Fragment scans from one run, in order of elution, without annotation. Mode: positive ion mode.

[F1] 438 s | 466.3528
STRONG [>25%]: 294.3177 | WEAK [<25%]: 98.9814 / 155.0101 / 165.0913 / 295.3216 / 296.3275 / 312.3267 / 313.3344 / 392.2939 / 448.3225

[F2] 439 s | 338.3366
STRONG [>25%]: 268.3028 | WEAK [<25%]: 93.0670 / 133.1007 / 135.1172 / 184.9899 / 189.0012 / 254.2847 / 269.3002 / 296.2953 / 310.3279

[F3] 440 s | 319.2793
STRONG [>25%]: 95.0481 / 113.0594 / 165.0927 | WEAK [<25%]: 91.0565 / 117.0691 / 121.0999 / 129.0705 / 137.0967 / 139.0775 / 161.1329

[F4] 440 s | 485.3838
STRONG [>25%]: 321.2794 | WEAK [<25%]: 151.0700 / 170.9759 / 187.0756 / 188.0772 / 322.2831 / 384.2142 / 400.1908 / 437.2086 / 483.3465

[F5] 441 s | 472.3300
STRONG [>25%]: 178.0514 / 196.0622 | WEAK [<25%]: 134.0598 / 153.0423 / 160.0388 / 179.0536 / 197.0646 / 220.0609 / 238.0767 / 372.2530

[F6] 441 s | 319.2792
STRONG [>25%]: 95.0489 / 113.0601 / 165.0923 | WEAK [<25%]: 91.0539 / 93.0703 / 105.0695 / 107.0866 / 119.0858 / 131.0859 / 145.1030

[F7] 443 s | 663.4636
STRONG [>25%]: 119.0870 / 327.2320 / 349.2419 / 360.2645 / 375.2262 / 561.4203 / 605.4269 / 606.4418 / 622.0259 | WEAK [<25%]: 365.1375

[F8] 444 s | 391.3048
STRONG [>25%]: 137.0603 / 165.0931 / 177.0921 / 191.1078 | WEAK [<25%]: 109.0666 / 138.0638 / 149.0952 / 163.0759 / 175.0786 / 178.0960

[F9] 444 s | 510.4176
STRONG [>25%]: 104.1068 / 184.0746 | WEAK [<25%]: 86.0956 / 105.1094 / 125.0008 / 155.0108 / 185.0762 / 240.0984 / 252.2687 / 283.2729

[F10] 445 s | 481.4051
STRONG [>25%]: 144.0821 / 165.0910 | WEAK [<25%]: 109.1044 / 119.0892 / 145.0836 / 156.0869 / 174.0942 / 203.1214 / 203.1555 / 321.2784

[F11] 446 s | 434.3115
STRONG [>25%]: 136.0405 / 154.0500 | WEAK [<25%]: 95.0857 / 107.0856 / 109.1038 / 141.1277 / 161.1346 / 199.1134 / 253.2495 / 263.2412

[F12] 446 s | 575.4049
STRONG [>25%]: 123.1183 / 280.0542 / 492.2010 / 517.3851 / 518.3800 | WEAK [<25%]: 184.0724 / 270.0447 / 464.2711 / 490.2282 / 517.3255

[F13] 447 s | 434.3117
STRONG [>25%]: 136.0395 / 154.0507 | WEAK [<25%]: 95.0871 / 109.1005 / 123.1162 / 137.0435 / 141.1273 / 235.2437 / 276.1614 / 416.2829

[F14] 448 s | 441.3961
STRONG [>25%]: 165.0921 | WEAK [<25%]: 107.0862 / 115.0399 / 121.1017 / 135.1200 / 159.1153 / 189.1699 / 205.1257 / 229.1955 / 313.2759

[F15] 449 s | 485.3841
STRONG [>25%]: 321.2782 | WEAK [<25%]: 187.0698 / 227.1050 / 321.2032 / 322.2801 / 323.2781 / 337.2149 / 355.2173 / 373.2318 / 483.3484

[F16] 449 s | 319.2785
STRONG [>25%]: 91.0545 / 105.0700 / 113.0597 / 121.1018 / 131.0863 / 133.1010 / 145.1014 / 147.1174 / 159.1181 / 173.1341

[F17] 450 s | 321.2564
STRONG [>25%]: 105.0690 / 107.0856 / 113.0612 / 119.0853 / 121.1024 / 131.0840 / 133.1004 / 145.1052 / 161.1325 / 173.1351

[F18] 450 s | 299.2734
STRONG [>25%]: 81.0693 / 93.0706 / 95.0849 / 105.0701 / 107.0845 / 109.1017 / 119.0859 / 123.1168 / 133.1026 / 141.1281

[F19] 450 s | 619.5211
STRONG [>25%]: 321.2421 | WEAK [<25%]: 322.2453 / 323.2485 / 477.9938 / 540.0093 / 558.0208

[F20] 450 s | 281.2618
STRONG [>25%]: 91.0546 / 95.0856 / 105.0708 / 107.0858 / 109.1015 / 119.0858 / 123.1178 / 133.1016 | WEAK [<25%]: 93.0703 / 147.1196

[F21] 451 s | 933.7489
STRONG [>25%]: 355.2182 / 635.4594 / 636.4626 | WEAK [<25%]: 337.2083 / 338.2110 / 356.2213 / 373.2292 / 374.2325 / 637.4655

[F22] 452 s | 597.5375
STRONG [>25%]: 141.1278 / 299.2603 | WEAK [<25%]: 123.1171 / 235.2449 / 245.2294 / 253.2549 / 254.2586 / 263.2388 / 281.2500 / 300.2642

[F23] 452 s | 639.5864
STRONG [>25%]: 141.1282 / 253.2548 / 281.2492 / 299.2598 | WEAK [<25%]: 95.0848 / 245.2284 / 263.2382 / 300.2646 / 323.2964 / 343.2241

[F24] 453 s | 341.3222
STRONG [>25%]: 91.0536 / 93.0682 / 95.0849 / 105.0696 / 107.0856 / 109.1007 / 119.0860 / 121.1022 / 133.1009 / 135.1173

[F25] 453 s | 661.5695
STRONG [>25%]: 321.2420 | WEAK [<25%]: 322.2458 / 323.2491 / 355.2182 / 363.2894 / 364.2928

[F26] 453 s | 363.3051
STRONG [>25%]: 98.9775 / 121.1035 / 153.1066 / 294.3173 / 321.2125 / 322.2115 / 339.2212 / 340.2281 / 359.2091 | WEAK [<25%]: 178.1357

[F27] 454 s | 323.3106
STRONG [>25%]: 81.0702 / 91.0535 / 93.0698 / 95.0860 / 105.0697 / 107.0846 / 109.1009 / 119.0845 / 121.1004 / 135.1183

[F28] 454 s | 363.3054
STRONG [>25%]: 98.9755 / 116.9831 / 153.0037 / 160.1351 / 178.1313 / 294.3181 / 296.2983 / 321.2119 / 322.2131 / 330.2021

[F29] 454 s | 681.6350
STRONG [>25%]: 95.0854 / 109.1013 / 121.1013 / 135.1170 / 149.1336 / 175.1489 / 287.2746 / 305.2867 / 323.2967 | WEAK [<25%]: 161.1324

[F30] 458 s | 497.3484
STRONG [>25%]: 98.9840 / 155.0113 | WEAK [<25%]: 136.9981 / 156.0161 / 173.0216 / 184.0745 / 229.0489 / 246.9901 / 333.2402 / 359.2520

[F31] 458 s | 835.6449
STRONG [>25%]: 373.2375 / 484.3565 / 485.3636 / 486.3686 | WEAK [<25%]: 321.2817 / 374.2455 / 483.3494 / 485.2799 / 487.3696 / 833.5161

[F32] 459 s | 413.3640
STRONG [>25%]: 151.0750 / 177.0917 / 191.1088 | WEAK [<25%]: 149.0949 / 162.0665 / 178.0975 / 189.0909 / 203.1047 / 205.1241 / 355.2289

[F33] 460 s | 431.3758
STRONG [>25%]: 151.0765 / 177.0938 | WEAK [<25%]: 119.0844 / 123.0834 / 152.0861 / 173.1008 / 178.0960 / 189.0925 / 191.1067 / 203.1065

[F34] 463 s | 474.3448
STRONG [>25%]: 178.0513 / 196.0624 | WEAK [<25%]: 132.0453 / 134.0614 / 153.0434 / 160.0398 / 161.0458 / 179.0550 / 197.0648

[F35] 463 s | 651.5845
STRONG [>25%]: 337.2742 | WEAK [<25%]: 138.0554 / 168.0684 / 184.0681 / 204.0746 / 204.0898 / 283.0252 / 338.2816 / 479.3092 / 622.0361

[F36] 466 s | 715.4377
STRONG [>25%]: 465.2198 / 491.2654 | WEAK [<25%]: 247.1331 / 307.2303 / 377.2793 / 466.2161 / 491.1985 / 492.2714 / 493.2740 / 553.3577

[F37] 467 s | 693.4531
STRONG [>25%]: 207.1418 / 281.1768 / 307.2296 / 513.3593 / 691.4073 | WEAK [<25%]: 147.1165 / 171.1206 / 189.1275 / 308.2312 / 514.3636

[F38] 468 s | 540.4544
STRONG [>25%]: 283.2649 / 340.3232 | WEAK [<25%]: 84.0795 / 102.0910 / 123.1170 / 184.0756 / 223.0657 / 284.2678 / 300.2906 / 341.3294

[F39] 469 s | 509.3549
STRONG [>25%]: 165.0924 / 205.1232 / 245.0495 / 285.0842 | WEAK [<25%]: 166.0953 / 179.1079 / 206.1237 / 231.0312 / 246.0539 / 247.0533

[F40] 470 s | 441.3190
STRONG [>25%]: 91.0507 / 116.9883 / 163.1159 / 165.0932 / 166.0928 / 173.1385 / 227.1767 / 245.1917 / 335.2047 / 351.2217

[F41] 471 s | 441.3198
STRONG [>25%]: 98.9772 / 116.9889 / 134.9976 / 165.0891 / 177.1647 / 315.2037 / 316.2212 / 333.2189 / 335.1981 / 375.2251

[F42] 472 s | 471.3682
STRONG [>25%]: 321.2795 | WEAK [<25%]: 151.0766 / 173.0562 / 177.0864 / 178.0503 / 196.0639 / 213.0909 / 321.2385 / 322.2878 / 469.3311

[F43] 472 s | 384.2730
STRONG [>25%]: 135.0449 | WEAK [<25%]: 103.0524 / 109.1018 / 131.0501 / 136.0479 / 145.0657 / 149.0586 / 159.0452 / 161.0606 / 175.0777

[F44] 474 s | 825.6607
STRONG [>25%]: 376.3240 / 471.3488 / 472.3512 | WEAK [<25%]: 184.0724 / 321.2812 / 361.2760 / 377.2672 / 377.3267 / 470.3349 / 473.3550

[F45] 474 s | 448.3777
STRONG [>25%]: 164.0853 / 191.1080 | WEAK [<25%]: 151.0744 / 152.0830 / 165.0908 / 189.0956 / 192.1113 / 195.0634 / 203.1089 / 430.3528

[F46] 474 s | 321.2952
STRONG [>25%]: 91.0545 / 93.0699 / 95.0852 / 105.0700 / 107.0856 / 109.1013 / 113.0601 / 119.0858 / 121.1008 / 133.1024

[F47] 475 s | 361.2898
STRONG [>25%]: 81.0679 / 93.0694 / 98.9751 / 109.1003 / 116.9866 / 189.1296 / 336.2320 | WEAK [<25%]: 134.9985 / 159.1120 / 247.1287

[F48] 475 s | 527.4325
STRONG [>25%]: 98.9751 / 189.1235 / 198.1286 / 358.2664 / 377.2392 | WEAK [<25%]: 134.9971 / 321.2820 / 335.2280 / 358.7691 / 378.2423

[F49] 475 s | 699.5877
STRONG [>25%]: 361.2744 | WEAK [<25%]: 189.1235 / 198.1294 / 358.2666 / 358.7682 / 359.2685 / 362.2780 / 363.2809 / 377.2393

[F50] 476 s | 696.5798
STRONG [>25%]: 198.1297 / 358.2663 / 358.7684 / 361.2740 | WEAK [<25%]: 189.1235 / 207.1353 / 359.2697 / 362.2763 / 377.2409 / 378.2443

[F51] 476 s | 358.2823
STRONG [>25%]: 98.9750 / 116.9852 / 134.9970 / 189.1232 / 198.1291 / 335.2250 | WEAK [<25%]: 109.1005 / 115.0063 / 133.1046 / 135.1180

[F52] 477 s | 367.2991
STRONG [>25%]: 98.9742 / 116.9874 / 131.0013 / 135.1200 / 149.0117 / 167.0247 / 185.0447 / 189.1232 / 191.0255 / 337.2073

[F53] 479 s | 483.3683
STRONG [>25%]: 83.0443 / 319.2218 / 319.2664 / 481.3714 | WEAK [<25%]: 183.0582 / 480.3193

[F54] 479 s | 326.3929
STRONG [>25%]: 186.2240 | WEAK [<25%]: 186.0460 / 187.2245 / 212.0237 / 240.8618

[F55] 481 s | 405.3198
STRONG [>25%]: 151.0762 | WEAK [<25%]: 123.0777 / 135.0827 / 150.0695 / 152.0814 / 177.0956 / 191.1082 / 205.1248 / 214.1292 / 373.1936

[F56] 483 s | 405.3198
STRONG [>25%]: 151.0764 | WEAK [<25%]: 95.0847 / 123.0808 / 150.0669 / 152.0799 / 175.1130 / 177.0933 / 191.1086 / 192.1122 / 205.1240

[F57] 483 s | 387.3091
STRONG [>25%]: 151.0769 / 177.0909 / 191.1068 / 205.1244 | WEAK [<25%]: 135.0801 / 152.0788 / 175.1110 / 176.0861 / 189.1294 / 192.1087

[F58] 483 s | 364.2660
STRONG [>25%]: 136.0400 | WEAK [<25%]: 108.0457 / 110.0633 / 151.0760 / 154.0497 / 220.1062 / 320.2566 / 346.2318 / 347.2340 / 351.1955

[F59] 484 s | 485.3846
STRONG [>25%]: 321.2792 / 329.2048 | WEAK [<25%]: 148.9977 / 283.2649 / 297.8898 / 311.2070 / 322.2815 / 323.1893 / 449.2648 / 483.3489

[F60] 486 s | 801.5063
STRONG [>25%]: 333.2094 / 409.2017 / 411.2082 / 412.2115 / 491.2723 | WEAK [<25%]: 184.0723 / 313.0955 / 337.2702 / 420.2323 / 445.1830

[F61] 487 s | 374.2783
STRONG [>25%]: 319.1972 / 337.2084 | WEAK [<25%]: 107.0869 / 109.1015 / 123.1156 / 131.0005 / 149.0122 / 167.0230 / 223.0485 / 338.2126

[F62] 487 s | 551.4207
STRONG [>25%]: 337.2072 | WEAK [<25%]: 131.0024 / 149.0131 / 167.0226 / 197.1216 / 263.2395 / 319.1973 / 338.2112 / 355.2195 / 374.2600

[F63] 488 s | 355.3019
STRONG [>25%]: 93.0705 / 95.0849 / 107.0858 / 109.1013 / 121.1018 / 133.1012 / 147.1173 / 161.1351 / 245.2298 / 263.2391

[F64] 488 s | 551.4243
STRONG [>25%]: 149.0131 / 167.0241 / 337.2073 / 338.2108 | WEAK [<25%]: 131.0014 / 197.1233 / 206.1297 / 319.1965 / 337.2701 / 355.2170

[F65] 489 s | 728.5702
STRONG [>25%]: 377.2695 | WEAK [<25%]: 197.1222 / 263.2410 / 337.2086 / 337.2779 / 374.2617 / 374.7644 / 375.2566 / 378.2738 / 393.2350

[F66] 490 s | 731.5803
STRONG [>25%]: 377.2695 | WEAK [<25%]: 337.2056 / 374.2579 / 374.7643 / 375.2537 / 376.2577 / 378.2733 / 379.2726 / 393.2360 / 403.2838

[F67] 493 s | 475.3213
STRONG [>25%]: 251.0492 / 307.1122 / 363.1743 | WEAK [<25%]: 165.0955 / 252.0507 / 308.1188 / 317.1844 / 364.1806 / 419.2403 / 473.3680

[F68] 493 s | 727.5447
STRONG [>25%]: 375.2543 | WEAK [<25%]: 125.0181 / 376.2570 / 377.2680 / 378.2664 / 403.2850

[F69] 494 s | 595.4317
STRONG [>25%]: 317.1812 / 335.1920 | WEAK [<25%]: 159.1061 / 318.1357 / 318.1841 / 319.1879 / 336.1959 / 337.1960 / 339.3012 / 358.2057

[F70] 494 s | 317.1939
STRONG [>25%]: 95.0848 / 109.1002 / 128.9885 / 146.9980 / 165.0051 / 187.0659 / 189.0465 / 245.1143 / 279.1281 / 297.1396

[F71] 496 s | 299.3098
STRONG [>25%]: 95.0858 / 109.1017 | WEAK [<25%]: 79.0540 / 81.0717 / 91.0533 / 93.0679 / 96.0884 / 110.1053 / 121.1002 / 123.1161

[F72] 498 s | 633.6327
STRONG [>25%]: 95.0858 / 97.1008 / 109.1009 / 111.1162 / 123.1171 / 137.1336 / 263.2753 / 281.2867 / 299.2939 / 335.1949

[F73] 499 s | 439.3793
STRONG [>25%]: 109.1018 / 189.1651 / 191.1796 / 201.1649 / 203.1816 | WEAK [<25%]: 119.0855 / 121.0996 / 147.1177 / 161.1330 / 205.1961

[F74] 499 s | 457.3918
STRONG [>25%]: 189.1653 / 191.1805 / 203.1819 | WEAK [<25%]: 119.0870 / 121.1020 / 133.1016 / 147.1174 / 163.1508 / 204.1833 / 249.1893

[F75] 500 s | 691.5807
STRONG [>25%]: 375.2544 | WEAK [<25%]: 125.0221 / 184.0756 / 337.2300 / 339.2885 / 340.2904 / 374.3086 / 376.2593 / 377.2523 / 379.3059

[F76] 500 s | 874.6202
STRONG [>25%]: 464.2882 / 465.2917 | WEAK [<25%]: 175.1515 / 189.1657 / 208.0612 / 321.2637 / 339.2686 / 357.2835 / 466.2846 / 820.5606

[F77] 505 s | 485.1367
STRONG [>25%]: 224.0675 / 225.0465 / 225.0617 / 226.0433 / 227.0444 / 228.0362 / 299.0619 / 300.0660 / 301.0574 / 302.0595

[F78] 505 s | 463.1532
STRONG [>25%]: 223.0657 / 225.0447 / 299.0643 | WEAK [<25%]: 207.0349 / 226.0455 / 281.0533 / 283.0320 / 285.0127 / 300.0639 / 301.0630

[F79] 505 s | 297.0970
STRONG [>25%]: 225.0433 / 267.0013 / 283.0325 | WEAK [<25%]: 165.0899 / 203.1078 / 265.0221 / 267.9967 / 269.0010 / 284.0352 / 285.0363

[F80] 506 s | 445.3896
STRONG [>25%]: 165.0922 | WEAK [<25%]: 137.0964 / 149.0957 / 166.0954 / 177.0922 / 189.0932 / 191.1065 / 203.1084 / 217.1232 / 427.3607

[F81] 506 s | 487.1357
STRONG [>25%]: 485.1183 / 485.3634 | WEAK [<25%]: 114.0937 / 147.1174 / 230.0408 / 246.2294 / 321.2746 / 485.0504 / 485.2489 / 485.2886

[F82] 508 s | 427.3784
STRONG [>25%]: 165.0925 / 203.1090 | WEAK [<25%]: 151.0742 / 166.1002 / 177.0937 / 189.0895 / 191.1053 / 204.1155 / 205.1207 / 231.1373

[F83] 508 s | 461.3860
STRONG [>25%]: 149.0976 / 165.0930 / 203.1071 / 223.0682 / 225.0448 / 229.1231 / 299.0637 | WEAK [<25%]: 205.1246 / 281.0514 / 355.0729

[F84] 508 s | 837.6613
STRONG [>25%]: 485.3636 / 486.3657 | WEAK [<25%]: 184.0752 / 321.2786 / 374.3094 / 375.2544 / 376.2615 / 484.3516 / 487.3699 / 488.3655

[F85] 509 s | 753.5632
STRONG [>25%]: 375.2536 / 401.2712 / 402.2736 | WEAK [<25%]: 125.0202 / 184.0709 / 205.1180 / 376.2234 / 376.2581 / 377.2595 / 403.2825

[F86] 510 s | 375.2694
STRONG [>25%]: 113.0599 / 125.0214 / 293.2586 | WEAK [<25%]: 95.0498 / 142.0905 / 157.1010 / 179.1358 / 180.1371 / 183.0279 / 273.2198

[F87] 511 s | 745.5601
STRONG [>25%]: 375.2532 / 393.2643 | WEAK [<25%]: 125.0220 / 293.2541 / 333.2480 / 376.2575 / 377.2593 / 394.2666 / 395.2696

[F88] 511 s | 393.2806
STRONG [>25%]: 131.0872 / 138.0662 / 175.0135 / 184.0663 / 197.0565 / 199.1489 / 221.0643 / 235.0960 / 301.0580 / 333.2437

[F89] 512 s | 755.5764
STRONG [>25%]: 375.2536 / 403.2848 | WEAK [<25%]: 125.0228 / 184.0719 / 315.2336 / 376.2560 / 377.2564 / 401.2685 / 402.2687 / 404.2886

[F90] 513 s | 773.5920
STRONG [>25%]: 393.2644 / 394.2644 / 403.2852 | WEAK [<25%]: 181.0801 / 243.1820 / 307.2261 / 333.2485 / 395.2679 / 404.2921 / 634.4272

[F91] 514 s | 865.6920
STRONG [>25%]: 485.3637 / 486.3699 | WEAK [<25%]: 227.1037 / 321.2815 / 322.2820 / 403.2874 / 404.2877 / 483.3499 / 484.3552 / 487.3737

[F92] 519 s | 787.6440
STRONG [>25%]: 401.2691 / 402.2713 / 403.2770 / 405.3016 / 406.3047 | WEAK [<25%]: 184.0744 / 341.2396 / 399.2446 / 404.2845 / 433.2956

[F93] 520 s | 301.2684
STRONG [>25%]: 95.0492 / 107.0504 / 107.0855 | WEAK [<25%]: 91.0542 / 105.0696 / 108.0539 / 129.0725 / 131.0861 / 133.1012 / 147.1165

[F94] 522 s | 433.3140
STRONG [>25%]: 91.0573 / 113.0033 / 151.0748 / 165.0944 / 169.0217 / 201.0531 / 259.1249 / 311.1893 / 331.2635 / 431.3259

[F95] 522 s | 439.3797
STRONG [>25%]: 189.1657 / 191.1815 / 203.1809 | WEAK [<25%]: 135.1180 / 147.1174 / 149.1333 / 161.1342 / 201.1647 / 204.1847 / 205.1960

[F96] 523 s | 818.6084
STRONG [>25%]: 401.2706 / 440.2934 / 441.2967 | WEAK [<25%]: 186.0673 / 277.2156 / 365.2998 / 402.2719 / 437.1927 / 437.3247 / 439.2852

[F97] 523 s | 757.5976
STRONG [>25%]: 401.2690 | WEAK [<25%]: 165.0917 / 184.0771 / 341.2423 / 379.2849 / 380.2898 / 381.2922 / 402.2728 / 403.2792

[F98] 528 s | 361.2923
STRONG [>25%]: 91.0533 / 95.0497 / 107.0483 / 121.1039 / 133.1023 | WEAK [<25%]: 95.0866 / 119.0878 / 129.0694 / 131.0853 / 143.0894

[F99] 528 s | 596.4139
STRONG [>25%]: 95.0498 / 113.0608 / 187.0287 / 301.2542 / 333.1749 / 334.1818 / 335.1707 / 373.1845 / 435.2051 | WEAK [<25%]: 319.2678

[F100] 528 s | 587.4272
STRONG [>25%]: 209.1222 / 218.1269 / 375.2235 / 398.2619 / 399.2248 / 417.2348 | WEAK [<25%]: 113.0611 / 219.0194 / 357.2152 / 398.7620

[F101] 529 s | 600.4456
STRONG [>25%]: 145.1028 / 157.1031 / 165.0925 / 171.1191 / 173.1330 / 203.1452 / 209.1341 / 221.1551 / 233.1551 / 352.2438

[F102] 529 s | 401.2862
STRONG [>25%]: 95.0507 / 113.0604 / 125.0218 | WEAK [<25%]: 95.0826 / 114.0646 / 147.1180 / 195.0179 / 333.2076 / 375.2238 / 376.2296

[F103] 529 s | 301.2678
STRONG [>25%]: 91.0549 / 93.0692 / 95.0490 / 105.0691 / 107.0496 | WEAK [<25%]: 117.0695 / 131.0860 / 133.1024 / 143.0867 / 171.1183

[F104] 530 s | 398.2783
STRONG [>25%]: 95.0509 / 98.9753 / 113.0593 / 375.2237 | WEAK [<25%]: 121.1007 / 125.0223 / 134.9976 / 209.1192 / 333.2109 / 357.2141

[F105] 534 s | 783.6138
STRONG [>25%]: 401.2693 / 402.2734 / 405.3003 | WEAK [<25%]: 184.0754 / 345.2773 / 403.2812 / 406.3069

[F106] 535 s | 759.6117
STRONG [>25%]: 377.2691 / 378.2719 / 405.3007 | WEAK [<25%]: 184.0759 / 345.2787 / 379.2767 / 401.2708 / 402.2751 / 406.3045 / 407.3113

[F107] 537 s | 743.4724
STRONG [>25%]: 465.2146 / 519.2988 / 520.3000 | WEAK [<25%]: 121.1013 / 189.1290 / 335.2610 / 365.1329 / 377.2673 / 405.3067 / 466.2144

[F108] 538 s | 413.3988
STRONG [>25%]: 149.0979 / 189.1279 | WEAK [<25%]: 105.0703 / 119.0864 / 121.1021 / 150.0994 / 174.1071 / 175.1138 / 190.1314 / 203.1449

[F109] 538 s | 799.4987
STRONG [>25%]: 331.1908 / 491.2673 / 492.2722 / 549.2770 | WEAK [<25%]: 127.0406 / 292.2114 / 339.2265 / 377.2727 / 419.2713 / 471.3851

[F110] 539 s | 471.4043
STRONG [>25%]: 131.0869 / 178.0480 / 196.0535

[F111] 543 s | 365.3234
STRONG [>25%]: 91.0545 / 93.0692 / 95.0843 / 105.0694 / 107.0861 / 109.1013 / 121.1020 / 133.1020 / 135.1171 / 147.1163

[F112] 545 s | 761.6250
STRONG [>25%]: 379.2855 / 405.3008 | WEAK [<25%]: 377.2697 / 378.2724 / 380.2892 / 381.2906 / 406.3041 / 407.3053

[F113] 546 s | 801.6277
STRONG [>25%]: 405.3033 / 419.2801 | WEAK [<25%]: 377.2677 / 379.2892 / 402.2745 / 406.3080 / 417.2648 / 420.2846 / 446.3554 / 799.4564

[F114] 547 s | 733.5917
STRONG [>25%]: 377.2696 | WEAK [<25%]: 319.2638 / 378.2727 / 379.2838 / 380.2897

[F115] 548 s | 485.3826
STRONG [>25%]: 321.2799 / 322.2815 | WEAK [<25%]: 181.1216 / 186.0655 / 187.0467 / 187.0740 / 323.2766 / 456.3525 / 482.3995 / 483.3523

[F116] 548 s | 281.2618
STRONG [>25%]: 95.0854 / 105.0709 / 107.0854 / 109.1014 / 119.0863 / 121.1016 / 133.1014 / 147.1196 / 161.1355 / 245.2280

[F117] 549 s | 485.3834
STRONG [>25%]: 321.2787 / 322.2833 | WEAK [<25%]: 97.0666 / 147.1159 / 228.2314 / 267.1228 / 467.3549 / 483.3051 / 483.3483 / 483.3870

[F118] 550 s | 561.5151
STRONG [>25%]: 95.0860 / 109.1009 / 133.1019 / 135.1182 / 147.1175 / 161.1342 / 163.1497 / 175.1495 / 245.2288 / 263.2396

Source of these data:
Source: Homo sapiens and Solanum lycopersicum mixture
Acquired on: maXis
Run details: material: mixture of human serum (NIST SRM 1950), human fecal extracts and tomato seedling extract; serum percent: 25; extract: 70/30 methanol/water, SPE Oasis HLB
Dataset: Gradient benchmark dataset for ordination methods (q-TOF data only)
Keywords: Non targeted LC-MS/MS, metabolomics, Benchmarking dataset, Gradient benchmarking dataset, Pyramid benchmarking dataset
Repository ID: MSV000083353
